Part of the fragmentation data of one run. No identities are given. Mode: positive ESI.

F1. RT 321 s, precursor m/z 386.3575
very strong: m/z 350.3070
strong: m/z 351.3102,367.3326
medium: m/z 72.0857,95.0895,107.0903,135.1210,175.1182,332.2973,335.2361,353.2491,368.3350,371.2627
weak: m/z 93.0721,119.0889,121.1042,133.1046,145.1060,147.1218,157.1047,159.1223,233.2294

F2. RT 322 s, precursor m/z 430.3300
very strong: m/z 85.0328,287.2229
strong: m/z 144.1054,325.2372,356.2681
medium: m/z 107.0889,109.1057,121.1050,133.1059,135.1205,159.1209,205.1980,223.2075,251.2030,269.2134,288.2270,353.2345,355.2650,373.2733,374.2784,411.2220,413.3050

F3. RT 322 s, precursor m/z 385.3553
very strong: m/z 350.3073,367.3339
strong: m/z 351.3108
medium: m/z 72.0862,81.0741,98.0640,109.1053,121.1047,135.1198,145.1067,147.1198,149.1350,173.1015,173.1355,203.1482,332.2982,348.2937,352.3171,353.2506,368.3299,371.2597
weak: m/z 95.0902

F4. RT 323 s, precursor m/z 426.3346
very strong: m/z 355.2648
strong: m/z 356.2677,373.2748
medium: m/z 85.0329,107.0899,119.0891,133.1043,145.1051,147.1201,159.1205,161.1359,207.1405,211.1511,213.1671,231.1776,245.1568,247.1720,261.1873,337.2532,374.2772
weak: m/z 199.1508,411.2208

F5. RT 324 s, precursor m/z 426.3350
very strong: m/z 355.2653
strong: m/z 356.2686
medium: m/z 147.1204,159.1197,161.1359,213.1675,245.1569,247.1720,337.2545,373.2754
weak: m/z 107.0892,119.0895,133.1039,145.1046,199.1514,207.1400,211.1503,227.1817,261.1879,357.2724,374.2793,411.2209

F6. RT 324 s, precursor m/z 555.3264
very strong: m/z 85.0330,130.0889,144.1052,333.2086
strong: m/z 122.0305,164.0408,183.0694,189.1664,203.1830,274.1136,334.2126
medium: m/z 105.0732,119.0892,130.0540,131.0905,133.1045,147.1207,148.1004,231.1759,243.1500,378.2665,394.2949

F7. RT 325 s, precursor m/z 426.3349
very strong: m/z 355.2650
strong: m/z 356.2685
medium: m/z 147.1204,159.1214,161.1363,213.1670,245.1562,337.2547,373.2756
weak: m/z 119.0896,133.1046,145.1045,199.1514,227.1828,241.1973,247.1720,261.1887,273.1872,374.2792,411.2209

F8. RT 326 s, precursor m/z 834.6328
very strong: m/z 355.2651,373.2758
strong: m/z 356.2685,374.2788,426.3234
medium: m/z 391.2854,427.3250,431.2790
weak: m/z 357.2733,375.2814,392.2890

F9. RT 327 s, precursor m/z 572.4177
very strong: m/z 131.0740
medium: m/z 103.0801,117.0948,175.1379,189.1161,505.3366
weak: m/z 132.0740,233.1790,492.3374

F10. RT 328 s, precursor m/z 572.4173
very strong: m/z 131.0741
medium: m/z 103.0796,117.0944,132.0775,189.1155,505.3365
weak: m/z 175.1355,247.1587

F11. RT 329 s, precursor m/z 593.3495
very strong: m/z 180.1052,303.1724
medium: m/z 124.0792,181.1083,238.0882,304.1753,343.1676,344.1727,468.2516
weak: m/z 469.2538

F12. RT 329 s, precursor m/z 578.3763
very strong: m/z 505.3358
strong: m/z 506.3388
weak: m/z 507.3398

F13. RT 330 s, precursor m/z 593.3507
very strong: m/z 180.1051,303.1724
medium: m/z 124.0793,181.1082,304.1761,343.1671,344.1735,468.2497
weak: m/z 469.2552

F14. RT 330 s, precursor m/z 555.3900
very strong: m/z 131.0741
medium: m/z 103.0793,117.0946,132.0768,189.1154,455.3126
weak: m/z 166.0899,175.1355

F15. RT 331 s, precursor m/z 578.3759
very strong: m/z 505.3359
strong: m/z 506.3391
weak: m/z 507.3404

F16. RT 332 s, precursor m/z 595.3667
very strong: m/z 180.1051
strong: m/z 303.1728
medium: m/z 181.1086,304.1760,470.2664
weak: m/z 124.0793,305.1859,343.1669,468.2510

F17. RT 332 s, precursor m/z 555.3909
very strong: m/z 131.0742
medium: m/z 103.0786,117.0949,132.0779
weak: m/z 120.0873,130.0520,144.1045,189.1138,265.1564,277.0897,335.2224,455.3148

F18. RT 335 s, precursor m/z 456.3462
very strong: m/z 85.0330,277.2186
strong: m/z 121.1051,135.1204,144.1053,149.0990,379.2495
medium: m/z 95.0902,107.0891,109.1050,133.1048,145.1061,147.1207,149.1355,159.1204,161.1365,165.1303,175.1515,241.1976,259.2083,278.2224,361.2405

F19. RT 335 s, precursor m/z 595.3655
very strong: m/z 180.1052
strong: m/z 303.1726
medium: m/z 181.1082,304.1761
weak: m/z 124.0787,305.1862,457.2570,470.2664

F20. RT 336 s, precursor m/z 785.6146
very strong: m/z 357.2808
strong: m/z 358.2841
medium: m/z 161.1370,327.2698,355.2657,373.2755,374.2789
weak: m/z 135.1198,175.1524,221.1569,247.1707,275.2049,339.2695,359.2866,391.2878

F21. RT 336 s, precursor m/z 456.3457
very strong: m/z 85.0332,277.2187
strong: m/z 121.1052,135.1206,144.1057,149.0996
medium: m/z 81.0744,93.0741,95.0897,107.0899,133.1044,147.1203,149.1359,159.1209,161.1362,175.1508,189.1305,259.2079,278.2216,351.2533,361.2391,379.2501

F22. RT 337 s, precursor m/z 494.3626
very strong: m/z 123.0478,149.0994,333.2453
strong: m/z 85.0336,189.1298,334.2469
medium: m/z 93.0747,121.1044,133.1056,135.1213,144.1034,145.1050,147.1213,150.1022,159.1189,161.1356,175.1151,201.1336,305.2540,435.2787,491.3375,492.3309

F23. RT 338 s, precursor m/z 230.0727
very strong: m/z 202.0345
strong: m/z 158.0635,169.0550,174.0399
medium: m/z 130.0325,147.0295,156.0841,170.0626,184.0784,197.0853,202.0708,203.0390,215.0432
weak: m/z 115.0579,129.0723,130.0696,159.0293,159.0664,168.0817,184.0252,186.0402,196.0774

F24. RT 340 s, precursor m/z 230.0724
very strong: m/z 202.0353
strong: m/z 158.0634,169.0561
medium: m/z 130.0327,147.0280,156.0835,170.0596,174.0394,175.0227,184.0789,203.0377
weak: m/z 115.0600,130.0683,143.0513,159.0657,161.0454,168.0833,186.0403,197.0861,198.0915,204.0363,215.0415

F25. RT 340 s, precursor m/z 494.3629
very strong: m/z 123.0477,333.2450
strong: m/z 85.0331,305.2505,334.2478,435.2769
medium: m/z 124.0514,144.1051,436.2776
weak: m/z 137.0642,149.0625,149.1004,163.0783,306.2550,351.2544

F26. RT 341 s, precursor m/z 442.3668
very strong: m/z 85.0328
strong: m/z 144.1050
medium: m/z 95.0901,109.1051,121.1053,133.1050,135.1209,263.2393
weak: m/z 81.0744,83.0897,86.0357,97.1050,119.0888,123.1205,147.1210,149.1005,149.1363,161.1349,245.2259,365.2733

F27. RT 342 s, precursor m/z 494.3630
very strong: m/z 123.0475,333.2452
strong: m/z 85.0330,305.2488,334.2487
medium: m/z 124.0504,144.1055,306.2533,435.2746,436.2806
weak: m/z 86.0364,111.0491,137.0632,149.0627,149.0998,163.0788,165.0948

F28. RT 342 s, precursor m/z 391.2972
very strong: m/z 159.1204,355.2650
strong: m/z 119.0901,133.1047,135.1200,145.1044,147.1204,161.1367,199.1517,337.2540,353.2484,356.2679,373.2751
medium: m/z 95.0895,105.0744,107.0886,157.1044,173.1356,187.1521,213.1683,309.2605,327.2745

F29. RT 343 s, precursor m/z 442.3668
very strong: m/z 85.0329
strong: m/z 149.0996
medium: m/z 95.0893,109.1066,121.1041,144.1054,147.1205,189.1301
weak: m/z 81.0751,83.0891,86.0357,97.1056,105.0738,107.0880,119.0894,135.1199,149.1364,161.1367,245.2290,263.2388,365.2718

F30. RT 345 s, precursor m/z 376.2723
very strong: m/z 209.1315,292.2043,293.1907,302.1884
strong: m/z 218.1317,275.1787
medium: m/z 125.0744,126.0582,208.1475,210.1324,215.1829,219.1180,274.1949,276.1812,294.1923,303.1920,357.2821,358.2529
weak: m/z 95.0899,121.1036,147.1194,191.1212

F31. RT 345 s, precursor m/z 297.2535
very strong: m/z 81.0747,95.0896,109.1048
strong: m/z 93.0749,105.0741,107.0894,119.0899,121.1044,133.1045,135.1206,145.1054,149.1366,151.1153,161.1350,279.2343
medium: m/z 67.0600,79.0599,91.0595,123.1216,147.1209,243.2106,261.2238

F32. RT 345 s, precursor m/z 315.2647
very strong: m/z 81.0749,95.0897,109.1051
strong: m/z 67.0596,93.0740,107.0896,119.0892,121.1047,123.1201,133.1051,135.1206,147.1200,161.1363,261.2236,279.2351
medium: m/z 79.0591,91.0584,105.0739,131.0889,145.1046,149.1356,155.1101

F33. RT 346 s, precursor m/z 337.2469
very strong: m/z 321.2610,335.2214
strong: m/z 109.1061,121.1037,137.1002,157.1048,159.1226,187.1511,227.1828,283.0603
medium: m/z 147.1208,335.1509

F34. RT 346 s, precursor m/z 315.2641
very strong: m/z 81.0744,95.0898,109.1050
strong: m/z 93.0741,107.0893,119.0893,121.1053,123.1210,135.1203,147.1201,161.1355,261.2238
medium: m/z 67.0598,79.0593,91.0585,105.0740,133.1043,145.1045,149.1357,155.1095,159.1199,279.2350

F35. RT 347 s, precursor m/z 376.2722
very strong: m/z 147.1203,209.1309,292.2034,302.1886,357.2807
strong: m/z 93.0746,95.0898,105.0737,107.0891,109.1042,121.1043,133.1055,135.1199,149.1359,161.1366,175.1502,201.1672,215.1819,261.1870,275.1807,293.1889,358.2834

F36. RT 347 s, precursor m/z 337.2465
very strong: m/z 335.2238
medium: m/z 81.0750,105.0732,117.0743,119.0896,147.1199,159.1208,161.1330,173.1374,201.1629,283.0623,321.2597

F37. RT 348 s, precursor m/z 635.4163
very strong: m/z 563.3780
strong: m/z 564.3793
medium: m/z 131.0748
weak: m/z 132.0771,565.3845

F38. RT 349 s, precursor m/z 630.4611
very strong: m/z 131.0741
medium: m/z 103.0798,117.0958,175.1366,189.1146,563.3776
weak: m/z 132.0770,247.1567

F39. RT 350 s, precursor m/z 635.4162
very strong: m/z 563.3777
strong: m/z 564.3813
medium: m/z 131.0740,565.3853
weak: m/z 132.0770

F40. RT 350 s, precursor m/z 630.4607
very strong: m/z 131.0738
medium: m/z 103.0798,117.0941,132.0768,175.1362,189.1159,247.1607,563.3787

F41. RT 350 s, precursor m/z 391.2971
very strong: m/z 309.2596,355.2652
strong: m/z 145.1048,310.2635,337.2543
medium: m/z 107.0893,119.0893,121.1046,133.1048,147.1199,149.1357,159.1203,161.1358,199.1511,201.1668,213.1668,215.1824,227.1821,245.1563,319.2449,356.2682,373.2747

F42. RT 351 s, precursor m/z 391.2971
very strong: m/z 145.1048,309.2599,355.2652
strong: m/z 149.1360,199.1513,215.1823,310.2636,337.2545
medium: m/z 107.0893,119.0893,133.1050,147.1200,159.1205,161.1361,185.1350,201.1668,213.1667,227.1822,245.1559,319.2441,356.2688,373.2764

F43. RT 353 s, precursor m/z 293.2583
very strong: m/z 81.0748,95.0896
strong: m/z 67.0600,79.0585,93.0742,107.0897,109.1057,121.1048,131.0897
medium: m/z 91.0591,95.0512,96.0931,105.0741,119.0890,123.1218,135.1194,145.1051,147.1208,149.1016,149.1361,151.1166,173.1354

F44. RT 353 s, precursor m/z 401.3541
very strong: m/z 161.1366,383.3338
strong: m/z 95.0901,107.0889,109.1054,121.1043,127.1151,133.1046,135.1209,145.1044,147.1208,149.1361,159.1203,163.1515,175.1520,187.1513,189.1664,201.1665,215.1827,229.1963,365.3229,384.3381

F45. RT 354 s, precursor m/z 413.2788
very strong: m/z 95.0910,147.1205,252.1930,411.2520
strong: m/z 107.0883,109.1047,133.1032,135.1199,145.1050,149.1384,157.1048,159.1211,161.1365,211.1528,225.1683,253.1990,335.1898,357.2810,378.3367,395.2927,395.3586,397.3091

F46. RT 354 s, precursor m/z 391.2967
very strong: m/z 145.1046,147.1205,309.2600,325.2546,355.2651
strong: m/z 119.0893,133.1036,149.1358,159.1200,161.1357,199.1506,201.1678,213.1662,215.1825,310.2641,327.2701,337.2545
medium: m/z 107.0892,135.1206,211.1506,307.2437,353.2469

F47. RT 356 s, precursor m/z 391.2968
very strong: m/z 145.1049,147.1202,199.1525,309.2606,355.2655
strong: m/z 107.0893,109.1040,119.0883,121.1041,133.1041,149.1362,159.1206,161.1363,211.1518,213.1663,215.1823,325.2538,337.2533,356.2721
medium: m/z 105.0744,327.2716,373.2753

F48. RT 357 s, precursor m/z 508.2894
very strong: m/z 151.0791
strong: m/z 126.0253,191.1096
medium: m/z 95.0894,107.0907,133.1082,135.1209,147.1201,149.1014,149.1361,152.0828,177.0943,177.1300,205.1267,221.1306,227.1832,233.1941,234.0827,358.2064,383.1869,447.2425
weak: m/z 215.1818

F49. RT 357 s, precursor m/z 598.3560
very strong: m/z 162.0587,190.0528,208.0635,355.2652
strong: m/z 146.0641
medium: m/z 163.0621,191.0555,209.0673,245.1565,337.2527,356.2691,462.2660
weak: m/z 227.1479,247.1730

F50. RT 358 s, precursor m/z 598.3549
very strong: m/z 162.0585,190.0528,208.0632,355.2648
medium: m/z 146.0638,163.0620,191.0572,209.0666,337.2554,356.2682,462.2686
weak: m/z 245.1574

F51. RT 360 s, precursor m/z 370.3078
very strong: m/z 85.0327
strong: m/z 355.2625
medium: m/z 95.0896,105.0743,107.0870,109.1041,119.0881,121.1049,135.1201,144.1064,145.1058,147.1206,149.1353,157.1033,159.1193,161.1367,199.1505,209.1931,213.1685,261.1877,268.2639,311.2247

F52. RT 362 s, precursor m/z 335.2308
very strong: m/z 151.0795
strong: m/z 191.1097
medium: m/z 123.0833,135.1197,152.0814,205.1280
weak: m/z 159.1229,163.1180,259.0801,294.2408

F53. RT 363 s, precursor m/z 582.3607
very strong: m/z 146.0639,174.0580,192.0685
medium: m/z 147.0674,159.1204,162.0582,175.0628,190.0517,193.0724,208.0631,355.2637
weak: m/z 135.1196,161.1361,163.0658,337.2570,356.2691

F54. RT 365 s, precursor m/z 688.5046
very strong: m/z 131.0736
medium: m/z 103.0795,117.0942,132.0780,175.1353,189.1149,247.1574,621.4183
weak: m/z 305.1983

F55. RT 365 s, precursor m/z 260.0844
very strong: m/z 245.0525
strong: m/z 203.0460,216.0509
medium: m/z 175.0503,184.0810,200.0697,212.0753,228.0501,230.0292
weak: m/z 130.0685,159.0685,174.0398,202.0342,217.0573,246.0570

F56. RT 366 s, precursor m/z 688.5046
very strong: m/z 131.0738
medium: m/z 103.0790,117.0946,132.0779,175.1360,189.1161,247.1561,621.4214
weak: m/z 335.2227

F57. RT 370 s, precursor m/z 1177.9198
very strong: m/z 357.2807
strong: m/z 358.2838,375.2910
medium: m/z 339.2699,376.2943,785.5931,786.5964
weak: m/z 359.2871,767.5822

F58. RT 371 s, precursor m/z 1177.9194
very strong: m/z 357.2810
strong: m/z 358.2843
medium: m/z 375.2915,785.5938,786.5972
weak: m/z 339.2706,359.2873,376.2946

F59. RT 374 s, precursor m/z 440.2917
very strong: m/z 299.2605
strong: m/z 300.2629
medium: m/z 95.0887,109.1046,116.0738,121.1060,123.1206,147.1203,149.0993,158.0966,161.1377,175.1221,175.1511,185.1361,189.1285,189.1663,268.2645,357.2802,421.3398,437.3503,438.3518
weak: m/z 145.1028

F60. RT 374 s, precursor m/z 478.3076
very strong: m/z 306.2812
strong: m/z 149.0997,307.2846
medium: m/z 189.1311
weak: m/z 135.1211,175.1151,339.2707

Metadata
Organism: Mus musculus
MS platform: impact
Preparation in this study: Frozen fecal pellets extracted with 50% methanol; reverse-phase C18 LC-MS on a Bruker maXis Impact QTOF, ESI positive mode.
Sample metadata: treatment: Trypanosoma cruzi infection (CL+Luc); method: LC-MS C18 positive ESI, maXis Impact; extract: 50% methanol; latitude and longitude as deposited: 32.84 N, 117.26 W; health: Chagas disease (infected); material: feces; time: day 64 post-infection; infection phase: post
